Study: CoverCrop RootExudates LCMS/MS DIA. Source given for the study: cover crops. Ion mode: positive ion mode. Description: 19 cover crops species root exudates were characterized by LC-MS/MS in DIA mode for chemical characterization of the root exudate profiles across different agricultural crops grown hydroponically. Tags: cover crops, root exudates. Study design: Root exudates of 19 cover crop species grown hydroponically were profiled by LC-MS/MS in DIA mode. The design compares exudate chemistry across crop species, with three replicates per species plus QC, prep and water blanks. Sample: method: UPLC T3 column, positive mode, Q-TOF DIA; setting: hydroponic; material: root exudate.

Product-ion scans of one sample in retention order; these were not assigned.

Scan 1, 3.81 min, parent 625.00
89.060:3 133.086:5 333.189:4 347.168:4 415.253:2 437.236:100 438.240:16 439.245:3 451.215:21 452.218:4 453.211:6

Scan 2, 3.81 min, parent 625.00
89.060:3 133.086:4 333.189:3 347.168:2 415.254:2 437.235:100 438.241:17 439.242:3 451.215:16 452.218:3 453.210:6

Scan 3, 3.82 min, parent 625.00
89.060:3 133.087:5 333.188:2 415.255:2 437.236:100 438.241:16 439.243:4 451.215:13 452.218:2 453.211:6

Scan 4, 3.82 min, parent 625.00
89.060:3 133.086:5 415.255:2 437.236:100 438.241:21 439.242:3 451.215:11 453.211:6

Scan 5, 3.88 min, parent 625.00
84.960:4 89.060:2 91.055:12 112.112:4 120.081:2 133.087:4 149.025:2 149.085:2 150.092:3 165.071:2 192.102:8 201.047:4 255.243:2 279.094:5 345.153:3 347.169:5 415.254:2 437.236:100 437.448:2 438.240:19 439.242:3 451.216:8 453.211:5 479.211:2 507.316:3 525.289:2

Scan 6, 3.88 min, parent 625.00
84.960:12 91.055:45 108.081:8 112.112:13 120.081:9 134.060:7 149.024:7 149.083:6 150.092:16 165.070:9 192.102:43 193.105:6 201.047:12 255.243:8 259.152:6 279.094:13 345.153:9 347.168:17 437.236:100 438.239:19 447.183:6 451.216:10 453.211:6 479.209:9 506.259:7 507.315:14 521.258:9 525.288:10

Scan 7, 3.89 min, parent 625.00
84.960:20 91.055:83 107.073:11 108.081:15 112.113:18 120.081:13 134.060:16 149.024:12 149.084:17 150.092:32 165.071:16 170.118:11 192.102:100 193.106:13 201.047:19 255.244:13 259.152:9 279.095:20 345.154:15 347.168:21 395.218:9 437.236:49 438.240:11 447.183:9 479.210:14 507.315:23 521.258:18 525.288:16

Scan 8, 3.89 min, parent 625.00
84.960:14 91.055:65 107.074:10 108.081:14 112.112:14 120.081:10 134.060:17 149.024:10 149.084:17 150.091:32 165.070:12 166.079:8 170.118:12 192.103:100 193.105:12 201.047:16 255.244:15 259.152:8 279.094:17 345.152:11 347.168:11 392.172:9 437.235:16 447.183:8 457.201:8 479.210:10 507.314:21 521.259:17

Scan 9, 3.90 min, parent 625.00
84.960:12 91.055:57 107.074:10 108.081:14 109.101:8 112.113:11 134.061:16 149.024:10 149.084:17 150.092:33 165.070:10 170.117:11 192.103:100 193.106:13 201.048:13 237.233:13 255.244:23 259.153:8 279.093:13 337.249:9 345.153:9 347.169:8 395.215:8 437.235:9 447.184:9 457.198:11 507.315:20 521.259:19

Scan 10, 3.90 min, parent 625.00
84.960:12 91.055:52 107.074:11 108.081:16 109.101:9 112.112:10 134.060:16 149.024:9 149.084:17 150.091:32 165.070:10 170.118:11 192.103:100 193.104:13 201.047:12 237.233:18 255.244:35 259.152:9 270.208:8 279.094:13 337.249:12 345.153:10 392.173:9 395.216:9 447.183:9 457.199:16 507.315:24 521.258:22

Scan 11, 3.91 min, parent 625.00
84.960:11 91.055:48 107.074:11 108.081:15 109.101:8 112.112:10 134.060:17 149.024:9 149.085:18 150.091:33 165.070:9 170.119:12 192.103:100 193.105:12 201.047:12 237.233:16 255.244:32 259.153:8 279.094:12 337.250:11 345.153:12 391.194:9 392.175:8 447.185:8 457.199:13 507.316:32 521.258:20 533.148:10

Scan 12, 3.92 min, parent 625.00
84.960:10 91.055:45 107.073:11 108.081:15 109.102:7 112.113:8 134.060:17 149.084:17 150.092:35 165.070:9 170.118:9 192.103:100 193.105:13 201.047:9 237.234:8 255.244:18 259.152:8 279.095:10 329.086:8 345.153:14 391.193:9 395.216:7 457.199:8 495.242:10 507.316:37 508.319:9 521.258:20 533.149:11

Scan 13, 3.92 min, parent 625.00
84.960:9 91.055:54 106.066:6 107.074:12 108.081:15 112.113:8 134.061:15 149.024:6 149.084:17 150.091:32 165.070:11 170.118:9 192.103:100 193.105:13 201.048:9 255.244:8 259.152:7 279.094:11 329.086:6 345.152:16 391.195:11 395.216:9 447.184:7 495.243:12 507.316:35 508.318:8 521.259:18 533.149:9

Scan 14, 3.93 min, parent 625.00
84.960:10 91.055:85 92.058:7 106.066:7 107.073:10 108.081:16 112.113:10 134.060:18 149.084:17 150.092:34 165.071:17 166.078:8 170.118:10 192.103:100 193.106:11 201.046:11 259.152:9 279.094:14 345.153:15 347.168:7 391.195:14 395.216:14 447.183:10 495.242:20 507.316:33 508.318:8 521.259:22 619.416:7

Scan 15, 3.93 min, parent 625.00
84.960:10 91.055:100 92.058:8 107.074:8 108.081:10 109.101:8 112.113:10 134.060:10 149.084:11 150.092:20 165.070:18 166.078:9 170.118:9 192.103:64 193.106:8 201.048:10 259.152:7 279.095:12 345.152:8 347.167:9 347.234:7 391.194:16 395.216:19 447.185:15 495.242:24 507.316:28 521.258:23 619.417:9

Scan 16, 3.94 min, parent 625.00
84.960:9 91.055:100 92.058:7 109.102:9 112.112:9 150.092:12 165.071:19 166.077:9 170.118:10 192.103:38 201.047:11 248.129:8 259.153:9 265.155:9 270.207:7 279.095:12 333.188:6 347.169:11 347.233:11 391.195:15 395.217:20 405.174:7 447.184:20 495.242:29 496.245:7 507.316:25 521.258:22 619.417:11

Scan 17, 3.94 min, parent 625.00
84.960:13 91.055:100 109.102:16 112.113:13 165.071:17 166.078:9 170.118:21 192.103:24 201.047:13 248.129:14 259.153:13 265.155:11 270.208:14 279.095:15 333.189:14 347.168:15 347.234:18 391.194:23 395.216:21 408.247:10 447.184:26 495.242:48 496.245:10 507.316:39 508.319:9 521.259:37 522.263:10 619.417:16

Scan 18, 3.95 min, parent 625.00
84.960:23 91.054:100 109.102:42 112.112:23 152.108:15 165.071:18 170.117:55 188.128:16 192.102:18 201.047:22 248.129:17 259.152:21 265.155:16 270.207:35 279.094:24 333.189:35 347.168:30 347.233:26 391.194:45 395.215:26 447.184:31 495.242:86 496.245:19 507.316:68 508.320:17 521.258:83 522.263:21 619.416:22

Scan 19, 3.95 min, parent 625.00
84.960:22 91.055:49 109.102:41 112.113:22 149.024:13 152.108:18 170.118:58 188.128:18 201.048:19 259.153:17 270.207:40 279.095:20 333.189:51 347.168:27 347.234:14 391.194:52 395.215:19 405.174:18 407.226:14 447.184:16 495.242:100 496.246:22 507.316:76 508.320:20 509.222:16 521.258:85 522.263:21 619.416:21

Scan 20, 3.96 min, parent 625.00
84.960:18 91.055:25 109.102:30 112.113:21 149.024:12 152.108:13 170.117:40 188.128:14 201.048:19 253.228:11 259.152:13 270.207:29 279.094:21 333.189:59 347.168:27 391.194:62 392.198:10 395.215:15 405.176:17 407.224:14 495.242:100 496.245:21 507.316:89 508.319:21 509.221:17 521.258:66 522.263:16 619.416:19

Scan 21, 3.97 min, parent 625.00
84.960:19 91.055:16 109.102:18 112.112:18 170.118:23 201.047:18 270.207:16 279.095:19 321.096:15 333.190:61 334.193:10 347.169:32 363.199:12 380.301:10 391.194:60 392.197:13 395.215:15 405.175:18 407.226:16 408.246:10 481.260:16 495.242:100 496.245:21 507.316:92 508.318:24 509.222:15 521.258:39 619.416:20

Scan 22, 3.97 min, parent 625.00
84.960:17 91.055:15 112.113:16 133.086:9 170.119:10 201.047:18 279.095:18 321.095:25 333.189:56 334.194:9 347.168:37 363.199:19 380.302:14 391.194:49 392.197:10 395.216:19 405.174:18 407.224:14 408.248:9 480.242:9 481.262:39 495.242:100 496.245:19 507.317:92 508.318:22 509.222:12 521.257:16 619.416:17

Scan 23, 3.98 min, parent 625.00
84.960:15 91.054:12 112.113:15 133.086:10 149.023:10 201.047:13 259.152:8 279.094:16 321.096:31 333.189:50 334.194:10 347.169:40 363.200:25 380.302:22 391.194:42 395.215:21 405.175:18 407.226:14 408.245:9 481.263:93 482.267:19 495.242:100 496.245:22 497.242:10 507.316:85 508.319:21 509.222:12 619.417:14

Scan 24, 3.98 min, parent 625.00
84.960:7 91.055:5 112.113:6 133.087:7 149.024:4 201.048:6 259.153:5 279.095:7 321.096:19 333.189:27 334.194:4 347.168:21 363.199:13 380.301:13 391.195:20 395.216:9 405.174:8 407.225:7 408.242:4 481.263:100 482.266:21 495.242:62 496.245:13 497.240:8 507.316:34 508.320:8 509.222:5 619.415:5

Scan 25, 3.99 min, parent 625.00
84.960:4 89.060:3 112.113:3 133.087:6 201.047:3 279.094:3 321.095:10 333.189:19 334.193:3 347.168:11 363.199:7 380.301:6 391.195:11 395.216:5 405.175:3 407.225:4 459.279:3 481.263:100 481.485:3 482.267:21 483.267:4 495.242:43 496.245:9 497.239:7 507.316:14 508.317:3 511.215:3 619.414:2

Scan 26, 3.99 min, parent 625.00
84.960:2 89.060:3 112.112:2 133.087:6 279.095:2 321.095:7 333.189:16 334.192:2 347.168:6 363.199:4 380.301:4 391.194:7 395.215:2 407.225:3 459.280:3 481.263:100 481.485:4 482.267:20 483.268:4 495.242:33 496.245:7 497.239:7 507.316:9 511.218:2

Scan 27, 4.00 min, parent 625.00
89.060:3 133.086:5 321.095:6 333.189:12 347.168:4 363.199:3 380.301:2 391.195:5 459.281:3 481.263:100 481.485:4 482.266:21 483.268:4 495.242:24 496.245:5 497.238:7 507.315:9 508.319:2

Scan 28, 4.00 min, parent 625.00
89.060:3 133.087:6 177.112:2 321.095:6 333.189:8 347.168:3 363.199:4 380.302:3 391.195:4 459.280:4 481.263:100 482.266:17 483.269:3 495.242:19 496.245:4 497.237:8 507.316:11 508.320:3 619.416:2

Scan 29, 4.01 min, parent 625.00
89.060:3 133.086:5 177.112:2 321.096:5 333.189:4 347.168:3 363.199:5 380.301:2 391.194:3 459.280:3 481.263:100 482.265:15 483.265:2 495.242:14 496.246:3 497.237:7 507.316:9 508.319:2

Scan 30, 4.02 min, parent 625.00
89.060:3 133.086:6 177.112:2 321.095:4 333.189:2 347.168:3 363.199:5 380.301:2 391.194:2 459.281:3 481.263:100 482.266:18 495.242:12 496.245:2 497.237:7 507.316:7

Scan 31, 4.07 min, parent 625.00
84.960:3 89.060:3 112.112:3 133.086:5 201.047:3 232.170:3 249.196:2 279.094:3 321.096:7 335.196:2 336.226:8 380.301:3 459.280:3 481.262:100 481.484:3 482.266:21 483.269:4 495.242:12 496.246:2 497.237:6 507.315:15 508.319:4 619.414:3

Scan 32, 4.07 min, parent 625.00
84.960:9 91.055:5 112.112:8 114.092:6 133.086:5 149.024:5 174.092:5 201.047:9 232.170:14 249.197:6 279.095:9 321.096:7 335.194:6 336.226:34 337.228:6 380.301:10 435.221:6 481.262:100 482.266:20 494.284:5 495.242:14 497.237:6 507.315:35 508.318:8 523.239:6 565.284:8 606.385:4 619.416:8

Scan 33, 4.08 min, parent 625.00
84.960:15 91.055:10 112.113:16 114.092:14 120.082:8 149.024:8 174.092:10 201.048:16 232.170:31 249.198:8 279.094:16 335.195:9 336.226:100 337.228:17 380.301:20 391.195:9 405.175:10 435.220:10 481.262:56 482.267:12 494.283:9 495.242:10 507.315:37 508.318:9 523.238:12 565.284:20 606.386:9 619.415:14

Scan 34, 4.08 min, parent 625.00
84.960:13 91.054:7 112.113:14 114.092:14 120.082:7 149.025:7 174.092:9 188.143:5 200.072:7 201.047:13 232.170:24 279.094:14 336.226:100 337.230:18 344.280:7 362.290:7 371.133:8 380.302:23 391.194:9 405.174:6 435.220:8 481.263:15 494.284:7 507.316:14 523.239:10 565.284:23 566.286:5 619.416:11

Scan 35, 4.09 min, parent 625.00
84.960:14 91.054:10 112.113:16 114.092:14 120.081:8 149.024:7 174.091:7 188.144:7 200.072:8 201.047:13 232.171:21 279.095:15 326.270:7 336.226:100 337.229:17 344.280:12 362.289:11 371.133:11 380.301:40 381.304:7 391.194:10 405.175:9 435.220:9 481.263:10 523.237:10 565.283:28 566.287:8 619.414:10

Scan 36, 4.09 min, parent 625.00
84.960:26 91.055:18 112.112:26 114.092:16 120.081:13 149.025:13 188.144:12 200.071:21 201.048:25 232.169:18 279.095:30 326.269:12 336.226:100 337.229:17 344.280:22 362.291:22 371.133:19 380.301:63 381.304:11 391.195:19 405.175:17 435.220:14 475.325:14 481.260:10 523.238:11 565.284:51 566.287:14 619.416:12

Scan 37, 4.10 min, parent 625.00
84.960:50 91.055:37 112.112:53 114.091:18 115.054:18 120.081:25 149.023:25 188.143:17 200.071:38 201.047:44 207.067:19 217.106:20 279.094:50 336.226:92 344.280:30 362.289:31 371.133:30 380.300:100 381.304:19 391.194:38 405.174:32 435.220:21 475.326:62 539.268:29 565.283:96 566.286:26 606.384:23 619.412:21

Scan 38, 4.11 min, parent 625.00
84.960:39 91.055:28 112.112:45 120.082:21 121.029:16 128.063:17 149.024:27 194.097:18 200.072:27 201.047:36 229.145:18 279.094:43 336.225:31 344.279:18 362.289:18 380.301:63 391.194:43 405.174:31 435.221:17 475.326:100 476.328:23 494.284:17 539.268:41 553.250:15 565.284:87 566.286:23 606.384:23 619.414:32

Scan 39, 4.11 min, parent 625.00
84.960:26 91.054:15 112.112:30 120.082:15 121.029:12 149.024:19 194.098:18 200.072:13 201.047:27 207.066:12 229.146:14 279.094:30 374.058:14 380.301:29 391.194:42 405.173:21 435.218:13 453.344:14 475.326:100 476.329:25 494.284:13 539.266:40 553.248:12 565.283:61 566.286:15 606.382:16 619.413:33 620.416:12

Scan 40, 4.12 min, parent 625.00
84.960:22 91.055:15 112.113:26 115.054:9 120.082:13 121.030:9 149.023:17 194.098:17 201.047:22 279.094:25 374.059:11 380.301:16 391.195:39 405.174:16 435.221:11 449.199:10 453.344:16 475.325:100 476.328:24 494.285:17 539.268:47 540.272:10 553.247:10 565.283:61 566.287:17 606.384:11 619.415:27 620.418:11

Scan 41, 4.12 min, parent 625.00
84.960:20 91.054:12 112.112:24 115.054:8 120.081:12 149.024:14 194.097:14 201.047:19 207.066:9 279.094:24 380.302:10 391.194:31 405.173:9 435.219:9 435.332:8 449.198:10 453.344:13 475.325:100 476.329:25 493.226:8 494.284:12 539.268:50 540.270:13 553.247:10 565.283:65 566.287:18 606.383:10 619.414:16

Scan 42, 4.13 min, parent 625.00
84.960:16 91.055:9 112.112:21 120.081:10 121.030:7 149.024:10 194.097:7 201.047:16 279.094:17 391.195:21 405.172:7 435.219:7 435.334:8 449.201:11 453.344:14 461.273:8 475.326:100 476.329:25 494.284:8 506.286:7 511.272:7 539.268:52 540.272:12 553.249:10 565.284:71 566.287:19 606.385:8 619.415:8

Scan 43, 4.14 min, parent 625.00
84.960:14 91.055:7 112.112:15 120.081:9 121.031:6 133.087:6 149.023:7 173.080:6 201.047:15 207.067:6 279.094:16 336.221:5 391.195:13 435.221:9 435.332:7 449.201:10 453.344:13 461.272:10 475.326:100 476.329:25 494.286:5 511.272:5 539.267:53 540.271:13 553.248:9 565.284:56 566.287:14 606.383:7

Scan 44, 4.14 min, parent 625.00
84.960:10 91.055:6 112.112:12 120.081:7 149.024:7 173.079:5 201.047:10 207.066:4 279.093:10 303.177:4 389.179:4 391.193:6 405.175:4 435.220:8 435.334:8 449.201:7 453.345:13 461.273:8 475.326:100 476.329:24 491.301:4 539.267:44 540.272:10 553.248:8 556.274:4 565.285:28 566.286:8 606.384:7

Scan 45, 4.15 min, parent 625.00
84.960:9 91.055:6 112.112:10 120.081:5 149.024:5 201.047:8 207.066:3 279.094:8 322.249:3 389.179:3 391.193:6 405.174:3 435.220:10 435.333:7 449.199:6 453.344:13 461.274:7 475.325:100 476.328:25 491.299:4 525.287:5 539.267:40 540.271:9 553.248:7 555.243:3 565.282:13 566.285:4 606.382:5

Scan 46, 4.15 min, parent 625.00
84.960:9 91.055:6 112.113:11 120.082:6 149.024:5 201.047:8 279.095:9 303.179:5 361.249:6 391.193:8 435.220:13 435.333:7 449.201:6 451.250:4 453.344:13 461.273:6 475.326:100 476.329:25 524.271:5 525.287:17 526.292:4 539.268:48 540.270:11 541.270:4 553.248:8 556.269:4 565.282:6 606.382:5

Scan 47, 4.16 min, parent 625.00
84.960:14 91.054:8 112.112:15 120.081:8 133.087:9 149.024:8 201.047:12 279.094:11 279.168:7 303.178:9 361.249:12 391.194:12 435.220:24 435.333:7 449.201:10 451.250:10 453.343:12 461.272:6 475.325:100 476.328:25 524.269:7 525.288:81 526.291:18 539.268:81 540.272:19 541.266:9 553.247:11 606.383:7

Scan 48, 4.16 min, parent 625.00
84.960:7 89.060:3 91.055:3 112.113:9 133.087:7 149.024:4 201.047:6 279.094:6 303.178:4 361.249:4 377.214:3 391.194:6 435.220:12 449.201:6 451.250:5 453.343:3 475.326:26 476.329:6 503.306:3 518.257:3 525.289:100 526.292:22 527.294:4 539.268:53 540.271:13 541.265:9 553.249:5 555.243:4

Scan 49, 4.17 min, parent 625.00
84.960:3 89.060:3 112.113:5 133.087:6 149.024:2 177.112:2 201.047:3 279.094:3 303.178:2 391.195:3 435.220:7 449.199:3 451.251:3 475.325:6 503.306:3 518.260:3 525.288:100 525.520:3 526.292:23 527.293:5 539.268:39 540.271:9 541.264:9 542.267:2 553.248:3 555.241:3

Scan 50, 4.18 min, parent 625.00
84.960:2 89.060:3 112.112:3 133.087:5 177.112:2 201.047:2 435.220:5 449.202:2 503.307:3 525.289:100 525.521:4 526.293:23 527.294:4 539.268:28 540.271:6 541.264:8 555.243:2

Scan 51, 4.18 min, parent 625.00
89.060:3 133.086:5 177.112:2 377.215:2 391.195:2 435.220:5 503.307:4 525.288:100 525.520:4 526.292:23 527.293:5 539.268:21 540.270:4 541.263:8
